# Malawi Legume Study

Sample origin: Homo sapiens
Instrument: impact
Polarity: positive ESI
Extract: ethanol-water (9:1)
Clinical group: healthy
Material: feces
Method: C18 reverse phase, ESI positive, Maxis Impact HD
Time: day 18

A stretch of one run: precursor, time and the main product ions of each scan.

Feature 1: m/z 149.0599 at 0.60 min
strong, over 15% at m/z 149.0615.
weak, up to 15% at m/z 85.0495; 102.9662; 103.0548; 104.0416; 105.0312; 119.0514; 126.9719; 130.0499; 131.0465; 140.9549.

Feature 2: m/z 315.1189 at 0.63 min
strong, over 15% at m/z 149.0584.
weak, up to 15% at m/z 95.0512; 105.0355; 116.1060; 129.0770; 142.1248; 150.0622; 195.0666; 205.2076; 217.0662; 227.1072; 265.0406; 293.8967; 307.1500.

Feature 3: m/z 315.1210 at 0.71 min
strong, over 15% at m/z 149.0602; 150.0642.
weak, up to 15% at m/z 120.0806; 149.0252; 169.1375; 184.0371; 195.0515; 198.0392; 232.9267; 237.1387; 279.1942.

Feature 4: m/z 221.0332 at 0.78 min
strong, over 15% at m/z 119.0721; 158.0943; 176.1070; 177.1105.
weak, up to 15% at m/z 84.9573; 95.0498; 102.9686; 117.0563; 131.0881; 134.9484; 161.0080; 196.9831; 202.0407; 221.0317.

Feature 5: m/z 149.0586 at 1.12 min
strong, over 15% at m/z 149.0610.
weak, up to 15% at m/z 97.0016; 98.0154; 98.9985; 105.0322; 108.0196; 123.9912; 125.0029; 126.9974; 130.0063; 131.9985; 135.0404; 136.0518; 144.9854.

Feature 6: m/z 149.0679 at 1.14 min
strong, over 15% at m/z 84.9601; 105.0346; 128.0379; 134.9929.

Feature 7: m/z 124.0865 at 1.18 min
strong, over 15% at m/z 124.0863.
weak, up to 15% at m/z 79.0557; 84.9594; 108.9529.

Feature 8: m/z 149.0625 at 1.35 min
strong, over 15% at m/z 149.0606.
weak, up to 15% at m/z 105.0328; 144.9707; 145.0060; 147.0338.

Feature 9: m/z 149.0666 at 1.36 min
strong, over 15% at m/z 100.0239; 105.0137; 105.0328; 117.0133; 130.0894; 132.0024.

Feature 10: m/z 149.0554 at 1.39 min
strong, over 15% at m/z 84.0447; 88.9559; 99.0022; 105.0315; 107.0223; 121.0992; 123.9850; 127.0167; 132.0020.

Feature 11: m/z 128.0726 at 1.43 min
strong, over 15% at m/z 99.0417; 101.0579; 102.0221; 109.0307; 128.0720.

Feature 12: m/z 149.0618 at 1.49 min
strong, over 15% at m/z 149.0609.
weak, up to 15% at m/z 99.0418; 105.0123; 105.0318; 122.0186; 123.0773; 128.0255; 147.0662.

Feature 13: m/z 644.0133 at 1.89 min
strong, over 15% at m/z 644.0075.
weak, up to 15% at m/z 146.0589; 229.1515; 323.0536; 337.1047; 371.0736; 389.0555; 529.9501; 542.0056; 544.0782; 595.5531; 602.0253; 604.0413; 641.0110.

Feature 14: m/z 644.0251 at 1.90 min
strong, over 15% at m/z 176.0389; 233.1314; 322.9498; 350.0394; 361.2383; 397.0172; 402.0379; 455.2837; 522.8994; 537.3475; 547.6576; 573.2251; 602.0273; 608.4341.

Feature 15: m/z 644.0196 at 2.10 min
strong, over 15% at m/z 300.0706; 408.9626; 441.1731; 466.0435; 471.8095; 481.4598; 485.0057; 528.1455; 533.9075; 602.0372; 622.0238; 625.1035; 641.0084; 642.5059.

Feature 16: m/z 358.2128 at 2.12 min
strong, over 15% at m/z 142.1210; 339.7971; 358.2134.
weak, up to 15% at m/z 100.0724; 126.0550; 195.1168; 196.9843; 232.0061; 241.0167; 248.9358; 274.1585; 333.1303; 352.1924; 356.1964.

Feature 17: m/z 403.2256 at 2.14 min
strong, over 15% at m/z 126.0904; 156.0754; 214.1451; 215.1448; 330.1932; 376.2085; 385.2198; 385.7176; 386.2234; 394.2332; 394.7213.
weak, up to 15% at m/z 243.9478; 275.1811; 376.6820.

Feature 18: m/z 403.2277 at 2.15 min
strong, over 15% at m/z 110.0705; 156.0790; 214.1445; 385.2167; 385.7188; 394.2208.
weak, up to 15% at m/z 98.0628; 215.1437; 275.1753; 376.2081; 376.7098; 386.2288; 394.7213; 395.2254.

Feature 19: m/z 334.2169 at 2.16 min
strong, over 15% at m/z 147.0425; 149.0596; 150.0636; 172.1509; 188.1780; 266.9895; 274.1327; 312.9417; 313.1008; 317.1821.
weak, up to 15% at m/z 95.0857; 148.0500; 158.9549; 205.1072.

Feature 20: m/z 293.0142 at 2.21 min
strong, over 15% at m/z 291.1436; 293.0161.
weak, up to 15% at m/z 115.0510; 167.0426; 175.0112; 186.0836; 201.1119; 230.1167; 231.1202; 241.0269; 246.1097; 258.7163; 261.1001; 276.1201.

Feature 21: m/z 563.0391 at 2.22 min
strong, over 15% at m/z 293.0143; 295.0068.
weak, up to 15% at m/z 144.0615; 213.1284; 230.1140; 271.0336; 294.0204; 361.9685; 363.0092; 369.7107; 416.0700; 425.9909; 444.4987; 495.5686.

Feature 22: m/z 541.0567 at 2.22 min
strong, over 15% at m/z 156.0109; 271.0323; 273.0294.
weak, up to 15% at m/z 158.0062; 243.1182; 248.8978; 272.0280; 272.1686; 282.0698; 293.0181; 344.9985; 441.7740; 497.1015; 524.2549.

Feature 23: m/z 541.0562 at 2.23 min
strong, over 15% at m/z 156.0128; 271.0313.
weak, up to 15% at m/z 125.0710; 244.0920; 273.0326; 274.1058; 318.0353; 325.1884; 331.0120; 392.1940; 401.0244; 416.1269; 419.9782; 493.4949.

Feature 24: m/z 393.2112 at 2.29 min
strong, over 15% at m/z 83.0613; 141.0625; 153.0413; 177.1142; 184.1022; 197.1343; 207.0485; 268.9206; 301.1190; 307.0323; 325.0088; 345.0723; 346.0111; 391.2419.

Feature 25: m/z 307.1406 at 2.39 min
strong, over 15% at m/z 201.0736; 307.1432.
weak, up to 15% at m/z 117.0949; 123.0602; 139.0586; 227.0914; 234.9671; 235.0738; 258.0869; 260.1199; 261.1434; 275.1158; 277.1112; 290.1339.

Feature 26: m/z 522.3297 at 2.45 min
strong, over 15% at m/z 183.1479; 211.1491; 215.1420; 312.1871; 409.0504; 410.2531; 522.3248.
weak, up to 15% at m/z 201.1326; 213.0526; 308.2015; 311.1778; 377.1016; 409.2419; 442.1419.

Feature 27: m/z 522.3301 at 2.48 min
strong, over 15% at m/z 126.0504; 183.1535; 211.1462; 215.1417; 312.1921; 313.1926; 409.2451; 522.3251.
weak, up to 15% at m/z 98.0633; 216.1449; 243.0550; 258.9945; 320.9598; 411.2541.

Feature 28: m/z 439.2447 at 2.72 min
strong, over 15% at m/z 147.0447; 204.1028; 205.1059; 275.1784; 276.1729; 292.2022; 382.0154; 421.2170; 439.2440.
weak, up to 15% at m/z 148.0475; 274.1952; 293.2039; 297.1134; 422.1515.

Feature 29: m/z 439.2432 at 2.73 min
strong, over 15% at m/z 147.0449; 204.1010; 292.2034.
weak, up to 15% at m/z 155.1222; 201.0622; 204.1366; 221.1310; 256.0575; 275.1770; 293.2104; 298.1006; 323.3937; 422.1596; 428.2416.

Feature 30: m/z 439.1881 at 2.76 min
strong, over 15% at m/z 147.0432; 201.0561; 204.1018; 256.0583; 275.1828; 292.2024; 323.0881; 423.1553; 439.1898.
weak, up to 15% at m/z 118.0020; 148.0495; 244.0090; 319.2870; 334.9851.

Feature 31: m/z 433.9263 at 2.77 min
strong, over 15% at m/z 147.0443; 204.1030; 211.1475; 292.2047; 433.9267.
weak, up to 15% at m/z 153.0603; 183.1519; 215.1451; 218.0440; 275.1781; 329.1892; 367.1704; 396.2565; 432.2822.

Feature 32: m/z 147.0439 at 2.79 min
strong, over 15% at m/z 119.0484; 147.0468.
weak, up to 15% at m/z 91.0549; 97.9893; 119.0343; 123.9659; 129.0562; 130.0423; 136.9532.

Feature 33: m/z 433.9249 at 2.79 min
strong, over 15% at m/z 119.0494; 147.0453; 204.1022; 292.2037.
weak, up to 15% at m/z 86.0914; 146.1663; 146.9973; 148.0455; 156.0792; 183.1488; 274.1901; 275.1740; 396.2416; 421.2087.

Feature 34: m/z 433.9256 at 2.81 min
strong, over 15% at m/z 147.0440; 204.1026; 275.1748; 292.2021.
weak, up to 15% at m/z 86.0948; 119.0480; 126.0619; 148.0477; 156.0764; 177.0171; 221.1320; 274.1892; 306.1105; 367.1653.

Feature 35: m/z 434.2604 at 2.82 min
strong, over 15% at m/z 119.0492; 147.0446; 204.1025; 275.1761; 292.2025.
weak, up to 15% at m/z 110.0710; 126.0520; 156.0744; 183.1563; 218.1195; 221.1319; 274.1957; 396.2348; 421.2245.

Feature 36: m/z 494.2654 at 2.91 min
strong, over 15% at m/z 128.1073; 147.0451; 177.0549; 204.1025; 301.1184; 319.1237; 348.2282; 494.2618.
weak, up to 15% at m/z 203.1150; 221.1301; 275.1800; 349.2285; 375.2101; 478.1438.

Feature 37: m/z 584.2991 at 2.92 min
strong, over 15% at m/z 147.0460; 164.1095; 177.0549; 182.1156; 438.2320; 452.1593; 530.2561; 531.2789; 584.2998.
weak, up to 15% at m/z 235.1523; 384.2230; 421.2040; 533.2722; 538.2253.

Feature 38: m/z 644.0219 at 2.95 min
strong, over 15% at m/z 116.0673; 170.9953; 273.0209; 415.4336; 417.3442; 421.7582; 426.8321; 504.4518; 577.7987; 582.4578; 584.2257; 602.0161; 614.9053; 641.7019.

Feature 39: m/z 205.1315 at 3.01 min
strong, over 15% at m/z 178.1187; 205.1339.
weak, up to 15% at m/z 84.9586; 105.0240; 120.9682; 148.0876; 159.9975; 179.1256; 181.0108; 200.0305; 202.1439.

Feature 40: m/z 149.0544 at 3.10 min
strong, over 15% at m/z 97.0047; 130.0895.

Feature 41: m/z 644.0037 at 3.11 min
strong, over 15% at m/z 644.0116.
weak, up to 15% at m/z 157.0792; 212.9216; 337.1120; 338.1131; 412.0407; 483.2496; 557.5780; 560.6010; 572.3446; 593.1878; 602.0931; 641.3423; 642.1508.

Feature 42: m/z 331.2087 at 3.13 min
strong, over 15% at m/z 149.0596; 329.1989; 331.2091.
weak, up to 15% at m/z 86.0952; 98.0538; 122.0466; 182.8606; 228.1340; 229.0535; 247.0395; 301.1147; 316.0197; 318.0424; 323.0018.

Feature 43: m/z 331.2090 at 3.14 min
strong, over 15% at m/z 329.1927; 331.2095.
weak, up to 15% at m/z 149.0382; 149.0611; 150.0606; 156.0781; 171.0463; 175.0330; 211.1429; 237.9969; 247.0466; 257.9967; 303.1102; 312.1751.

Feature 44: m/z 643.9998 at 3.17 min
strong, over 15% at m/z 640.9994; 644.0093.
weak, up to 15% at m/z 124.0748; 136.0694; 156.0730; 204.1064; 258.9724; 260.1425; 281.0318; 510.0859; 527.1554; 537.2092; 641.3347; 642.3608.

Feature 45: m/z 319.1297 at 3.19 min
strong, over 15% at m/z 136.0763; 188.0692; 214.0829; 228.1059; 256.0974; 257.0984; 284.0896; 302.0584; 302.1007; 303.1081; 319.1327.
weak, up to 15% at m/z 212.1036; 279.0400; 284.0626.

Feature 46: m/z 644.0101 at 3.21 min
strong, over 15% at m/z 644.0138.
weak, up to 15% at m/z 198.0063; 236.1088; 331.9111; 333.9647; 397.0789; 437.7376; 543.6085; 550.6685; 589.0464; 618.2477; 640.7836; 641.0217; 641.9890.

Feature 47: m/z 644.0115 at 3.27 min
strong, over 15% at m/z 602.0225; 644.0063.
weak, up to 15% at m/z 309.1042; 338.0662; 350.1080; 354.9299; 374.4360; 399.6764; 431.2880; 459.0070; 463.4739; 503.0530; 542.8033; 641.0202.

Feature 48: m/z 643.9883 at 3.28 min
strong, over 15% at m/z 119.0853; 171.0741; 220.0784; 395.9819; 413.9853; 473.8882; 475.2102; 476.1125; 544.9356; 547.9600; 562.1567; 640.2625; 641.2719; 642.2278.

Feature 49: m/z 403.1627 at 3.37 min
strong, over 15% at m/z 403.1631.
weak, up to 15% at m/z 130.0487; 159.0120; 162.9869; 179.0121; 196.9899; 213.1190; 263.1215; 265.1428; 288.0535; 317.9769; 336.1913; 338.2062; 341.1386.

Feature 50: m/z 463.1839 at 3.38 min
strong, over 15% at m/z 463.1849.
weak, up to 15% at m/z 181.0225; 261.0489; 283.8299; 296.1356; 337.1132; 347.0624; 364.9926; 419.8951; 420.2962; 421.9496; 438.1678; 448.1594; 461.2347.

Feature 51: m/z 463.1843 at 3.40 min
strong, over 15% at m/z 219.0219; 287.0470; 310.1529; 324.2355; 334.0646; 348.0831; 359.0995; 408.1224; 435.1574; 439.4849; 440.8433; 442.1270; 444.1620; 446.1587.

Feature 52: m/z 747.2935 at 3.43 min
strong, over 15% at m/z 433.1699; 434.1827; 435.1877.
weak, up to 15% at m/z 175.0441; 270.0814; 433.8849; 434.1206; 456.9753; 482.5037; 562.8286; 571.4730; 613.1024; 650.3883; 692.4692.

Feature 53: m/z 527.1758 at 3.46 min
strong, over 15% at m/z 527.1686.
weak, up to 15% at m/z 89.0583; 204.2064; 260.1246; 261.1270; 285.1281; 338.1721; 366.1700; 375.1860; 384.8475; 413.2267; 440.1548; 470.0912; 519.7016.

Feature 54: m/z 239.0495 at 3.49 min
strong, over 15% at m/z 239.0489.
weak, up to 15% at m/z 95.0872; 105.0453; 131.0613; 141.0006; 143.0211; 144.0264; 145.0453; 160.0125; 177.9442; 187.0448; 195.1382; 214.9998; 225.1691.

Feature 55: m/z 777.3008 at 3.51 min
strong, over 15% at m/z 463.1866; 464.1871.
weak, up to 15% at m/z 277.8373; 328.0515; 337.0862; 389.3799; 399.0961; 465.1955; 585.0516; 585.2573; 607.3888; 624.2529; 646.0381; 755.7047.

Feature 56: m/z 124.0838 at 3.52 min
strong, over 15% at m/z 124.0873.
weak, up to 15% at m/z 123.0914; 123.1181; 124.0394.

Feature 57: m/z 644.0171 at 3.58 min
strong, over 15% at m/z 133.0861; 644.0125.
weak, up to 15% at m/z 102.0706; 165.0944; 196.0789; 210.8982; 348.8613; 386.9742; 430.1870; 450.8685; 567.5657; 575.0148; 581.1622; 594.3985.

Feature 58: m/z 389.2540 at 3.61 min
strong, over 15% at m/z 387.2433; 389.2527.
weak, up to 15% at m/z 141.0752; 153.0996; 176.9798; 198.1038; 212.0213; 217.9872; 309.1867; 320.1907; 334.2365; 369.4325; 379.0310; 387.2051.

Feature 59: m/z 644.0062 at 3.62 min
strong, over 15% at m/z 640.9831; 644.0047.
weak, up to 15% at m/z 177.0555; 189.0891; 248.0996; 262.8911; 265.0396; 308.1160; 406.0770; 416.1360; 439.4598; 530.6674; 549.1548; 629.3703.

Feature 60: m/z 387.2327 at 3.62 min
strong, over 15% at m/z 353.2514; 371.2611; 387.2376.
weak, up to 15% at m/z 133.0998; 147.1176; 181.1027; 233.1281; 243.0546; 288.0503; 297.1359; 323.0862; 335.2318; 354.2455; 383.3892.
